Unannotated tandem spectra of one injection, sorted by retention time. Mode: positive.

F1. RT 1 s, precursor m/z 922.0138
```text
m/z 245.099 intensiteit 5
m/z 301.094 intensiteit 4
m/z 301.136 intensiteit 20
m/z 324.002 intensiteit 4
m/z 365.845 intensiteit 4
m/z 565.933 intensiteit 4
m/z 922.015 intensiteit 100
```

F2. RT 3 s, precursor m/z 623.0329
```text
m/z 331.954 intensiteit 14
m/z 393.972 intensiteit 24
m/z 413.974 intensiteit 15
m/z 415.972 intensiteit 15
m/z 455.987 intensiteit 18
m/z 475.995 intensiteit 27
m/z 477.989 intensiteit 43
m/z 540.006 intensiteit 95
m/z 558.018 intensiteit 31
m/z 623.032 intensiteit 100
```

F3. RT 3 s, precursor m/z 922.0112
```text
m/z 301.138 intensiteit 27
m/z 302.146 intensiteit 7
m/z 509.100 intensiteit 5
m/z 555.001 intensiteit 5
m/z 564.588 intensiteit 4
m/z 922.009 intensiteit 100
```

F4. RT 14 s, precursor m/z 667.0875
```text
m/z 122.921 intensiteit 8
m/z 158.966 intensiteit 5
m/z 226.950 intensiteit 13
m/z 242.923 intensiteit 23
m/z 258.898 intensiteit 14
m/z 362.925 intensiteit 4
m/z 540.008 intensiteit 7
m/z 558.007 intensiteit 4
m/z 622.028 intensiteit 100
m/z 623.036 intensiteit 14
```

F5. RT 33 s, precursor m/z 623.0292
```text
m/z 393.970 intensiteit 24
m/z 413.976 intensiteit 17
m/z 415.979 intensiteit 14
m/z 455.988 intensiteit 22
m/z 475.993 intensiteit 26
m/z 477.988 intensiteit 46
m/z 540.007 intensiteit 99
m/z 541.004 intensiteit 11
m/z 558.018 intensiteit 34
m/z 623.032 intensiteit 100
```

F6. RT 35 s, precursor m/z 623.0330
```text
m/z 393.970 intensiteit 25
m/z 413.974 intensiteit 17
m/z 415.973 intensiteit 14
m/z 455.989 intensiteit 20
m/z 475.996 intensiteit 22
m/z 477.989 intensiteit 30
m/z 540.007 intensiteit 100
m/z 541.005 intensiteit 13
m/z 558.018 intensiteit 30
m/z 623.032 intensiteit 79
```

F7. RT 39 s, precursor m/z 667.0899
```text
m/z 169.985 intensiteit 6
m/z 185.960 intensiteit 10
m/z 477.991 intensiteit 5
m/z 540.004 intensiteit 14
m/z 551.232 intensiteit 7
m/z 621.878 intensiteit 6
m/z 621.961 intensiteit 16
m/z 622.023 intensiteit 100
m/z 623.032 intensiteit 18
m/z 624.028 intensiteit 8
```

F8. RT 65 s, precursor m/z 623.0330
```text
m/z 393.970 intensiteit 25
m/z 413.978 intensiteit 15
m/z 415.975 intensiteit 16
m/z 455.985 intensiteit 21
m/z 475.991 intensiteit 24
m/z 477.989 intensiteit 41
m/z 540.006 intensiteit 100
m/z 541.009 intensiteit 13
m/z 558.018 intensiteit 35
m/z 623.031 intensiteit 90
```

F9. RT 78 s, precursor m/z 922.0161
```text
m/z 175.111 intensiteit 4
m/z 337.180 intensiteit 12
m/z 340.137 intensiteit 4
m/z 497.205 intensiteit 5
m/z 600.256 intensiteit 4
m/z 704.253 intensiteit 4
m/z 789.987 intensiteit 5
m/z 790.037 intensiteit 4
m/z 922.007 intensiteit 100
```

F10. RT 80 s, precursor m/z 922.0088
```text
m/z 147.106 intensiteit 8
m/z 220.953 intensiteit 6
m/z 223.074 intensiteit 7
m/z 243.136 intensiteit 7
m/z 244.094 intensiteit 8
m/z 301.153 intensiteit 12
m/z 337.145 intensiteit 6
m/z 673.080 intensiteit 7
m/z 790.028 intensiteit 6
m/z 922.019 intensiteit 100
```

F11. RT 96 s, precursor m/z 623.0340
```text
m/z 331.952 intensiteit 12
m/z 393.970 intensiteit 26
m/z 413.976 intensiteit 19
m/z 415.971 intensiteit 14
m/z 455.988 intensiteit 22
m/z 475.993 intensiteit 26
m/z 477.988 intensiteit 43
m/z 540.005 intensiteit 100
m/z 558.015 intensiteit 40
m/z 623.030 intensiteit 97
```

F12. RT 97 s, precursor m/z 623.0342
```text
m/z 331.951 intensiteit 14
m/z 393.969 intensiteit 24
m/z 413.976 intensiteit 17
m/z 415.972 intensiteit 16
m/z 455.988 intensiteit 23
m/z 475.994 intensiteit 25
m/z 477.991 intensiteit 38
m/z 540.006 intensiteit 100
m/z 558.019 intensiteit 35
m/z 623.033 intensiteit 93
```

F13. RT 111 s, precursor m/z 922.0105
```text
m/z 130.093 intensiteit 8
m/z 147.109 intensiteit 13
m/z 175.118 intensiteit 37
m/z 301.163 intensiteit 6
m/z 432.185 intensiteit 5
m/z 449.183 intensiteit 6
m/z 556.685 intensiteit 6
m/z 887.186 intensiteit 6
m/z 922.013 intensiteit 100
```

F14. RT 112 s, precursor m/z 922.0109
```text
m/z 175.116 intensiteit 29
m/z 176.132 intensiteit 6
m/z 219.087 intensiteit 6
m/z 301.127 intensiteit 7
m/z 305.136 intensiteit 5
m/z 336.161 intensiteit 6
m/z 577.627 intensiteit 7
m/z 922.008 intensiteit 100
```

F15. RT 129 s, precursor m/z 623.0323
```text
m/z 331.951 intensiteit 13
m/z 393.968 intensiteit 22
m/z 413.977 intensiteit 17
m/z 415.972 intensiteit 13
m/z 455.987 intensiteit 19
m/z 475.992 intensiteit 23
m/z 477.987 intensiteit 40
m/z 540.007 intensiteit 100
m/z 558.016 intensiteit 32
m/z 623.030 intensiteit 90
```

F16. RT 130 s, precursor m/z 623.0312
```text
m/z 331.954 intensiteit 15
m/z 393.971 intensiteit 26
m/z 413.976 intensiteit 15
m/z 415.973 intensiteit 15
m/z 455.986 intensiteit 20
m/z 475.993 intensiteit 22
m/z 477.988 intensiteit 36
m/z 540.007 intensiteit 100
m/z 558.015 intensiteit 30
m/z 623.029 intensiteit 87
```

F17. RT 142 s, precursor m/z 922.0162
```text
m/z 114.044 intensiteit 6
m/z 175.118 intensiteit 18
m/z 203.102 intensiteit 6
m/z 301.133 intensiteit 9
m/z 302.148 intensiteit 7
m/z 336.148 intensiteit 8
m/z 448.205 intensiteit 8
m/z 640.281 intensiteit 5
m/z 713.308 intensiteit 6
m/z 922.009 intensiteit 100
```

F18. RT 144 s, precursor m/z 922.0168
```text
m/z 175.120 intensiteit 15
m/z 209.114 intensiteit 5
m/z 244.036 intensiteit 5
m/z 301.110 intensiteit 6
m/z 421.237 intensiteit 5
m/z 478.196 intensiteit 4
m/z 503.212 intensiteit 4
m/z 570.198 intensiteit 4
m/z 614.253 intensiteit 4
m/z 922.016 intensiteit 100
```

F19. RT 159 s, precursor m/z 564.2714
```text
m/z 173.092 intensiteit 23
m/z 180.103 intensiteit 56
m/z 185.095 intensiteit 26
m/z 191.102 intensiteit 17
m/z 221.095 intensiteit 18
m/z 227.136 intensiteit 100
m/z 228.135 intensiteit 17
m/z 249.090 intensiteit 22
m/z 261.127 intensiteit 31
m/z 320.132 intensiteit 19
```

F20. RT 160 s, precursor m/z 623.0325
```text
m/z 393.969 intensiteit 23
m/z 413.978 intensiteit 14
m/z 415.970 intensiteit 14
m/z 455.988 intensiteit 19
m/z 475.995 intensiteit 24
m/z 477.989 intensiteit 44
m/z 540.008 intensiteit 100
m/z 541.007 intensiteit 13
m/z 558.017 intensiteit 35
m/z 623.032 intensiteit 97
```

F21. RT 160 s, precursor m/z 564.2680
```text
m/z 180.103 intensiteit 39
m/z 201.088 intensiteit 12
m/z 221.093 intensiteit 18
m/z 227.139 intensiteit 100
m/z 249.083 intensiteit 9
m/z 256.125 intensiteit 16
m/z 261.122 intensiteit 22
m/z 282.178 intensiteit 9
m/z 320.124 intensiteit 13
m/z 338.135 intensiteit 11
```

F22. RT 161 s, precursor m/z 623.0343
```text
m/z 331.951 intensiteit 11
m/z 393.970 intensiteit 26
m/z 413.973 intensiteit 13
m/z 415.970 intensiteit 15
m/z 455.986 intensiteit 22
m/z 475.995 intensiteit 25
m/z 477.988 intensiteit 39
m/z 540.006 intensiteit 100
m/z 558.017 intensiteit 36
m/z 623.031 intensiteit 88
```

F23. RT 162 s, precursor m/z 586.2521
```text
m/z 221.125 intensiteit 9
m/z 396.152 intensiteit 6
m/z 451.213 intensiteit 30
m/z 452.170 intensiteit 6
m/z 452.215 intensiteit 9
m/z 471.154 intensiteit 6
m/z 515.197 intensiteit 6
m/z 522.251 intensiteit 100
m/z 523.259 intensiteit 28
m/z 586.256 intensiteit 22
```

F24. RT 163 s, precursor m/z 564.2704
```text
m/z 173.092 intensiteit 33
m/z 180.100 intensiteit 56
m/z 221.093 intensiteit 31
m/z 227.138 intensiteit 100
m/z 228.143 intensiteit 14
m/z 249.089 intensiteit 20
m/z 256.127 intensiteit 26
m/z 261.127 intensiteit 24
m/z 320.124 intensiteit 22
m/z 338.140 intensiteit 14
```

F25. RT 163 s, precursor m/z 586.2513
```text
m/z 221.127 intensiteit 10
m/z 223.088 intensiteit 7
m/z 350.169 intensiteit 7
m/z 451.216 intensiteit 34
m/z 452.164 intensiteit 7
m/z 452.221 intensiteit 9
m/z 478.229 intensiteit 7
m/z 522.251 intensiteit 100
m/z 523.255 intensiteit 25
m/z 586.251 intensiteit 27
```

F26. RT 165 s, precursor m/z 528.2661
```text
m/z 102.054 intensiteit 37
m/z 114.054 intensiteit 26
m/z 116.067 intensiteit 11
m/z 187.108 intensiteit 18
m/z 195.080 intensiteit 14
m/z 201.122 intensiteit 18
m/z 229.122 intensiteit 13
m/z 243.096 intensiteit 100
m/z 342.114 intensiteit 11
m/z 342.154 intensiteit 33
```

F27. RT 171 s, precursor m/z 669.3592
```text
m/z 169.098 intensiteit 100
m/z 268.164 intensiteit 78
m/z 269.167 intensiteit 29
m/z 274.141 intensiteit 53
m/z 297.152 intensiteit 18
m/z 331.162 intensiteit 39
m/z 339.198 intensiteit 28
m/z 402.196 intensiteit 20
m/z 622.024 intensiteit 51
m/z 669.358 intensiteit 55
```

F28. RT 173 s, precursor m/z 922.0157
```text
m/z 175.122 intensiteit 12
m/z 204.082 intensiteit 7
m/z 267.123 intensiteit 7
m/z 297.107 intensiteit 6
m/z 302.132 intensiteit 7
m/z 358.169 intensiteit 6
m/z 472.261 intensiteit 8
m/z 511.136 intensiteit 7
m/z 920.333 intensiteit 6
m/z 922.016 intensiteit 100
```

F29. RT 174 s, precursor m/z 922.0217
```text
m/z 175.117 intensiteit 17
m/z 204.087 intensiteit 7
m/z 301.123 intensiteit 8
m/z 327.175 intensiteit 7
m/z 431.239 intensiteit 7
m/z 481.199 intensiteit 7
m/z 540.332 intensiteit 8
m/z 590.276 intensiteit 7
m/z 919.412 intensiteit 9
m/z 922.013 intensiteit 100
```

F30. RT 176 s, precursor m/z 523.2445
```text
m/z 136.079 intensiteit 8
m/z 159.076 intensiteit 7
m/z 246.150 intensiteit 15
m/z 254.109 intensiteit 7
m/z 352.215 intensiteit 10
m/z 354.191 intensiteit 18
m/z 354.243 intensiteit 100
m/z 355.236 intensiteit 28
m/z 398.237 intensiteit 17
m/z 523.249 intensiteit 50
```

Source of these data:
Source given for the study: animalia
Acquired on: maXis
Preparation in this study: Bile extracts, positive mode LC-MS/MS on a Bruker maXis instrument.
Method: positive mode LC-MS/MS, maXis
Material: bile
Title: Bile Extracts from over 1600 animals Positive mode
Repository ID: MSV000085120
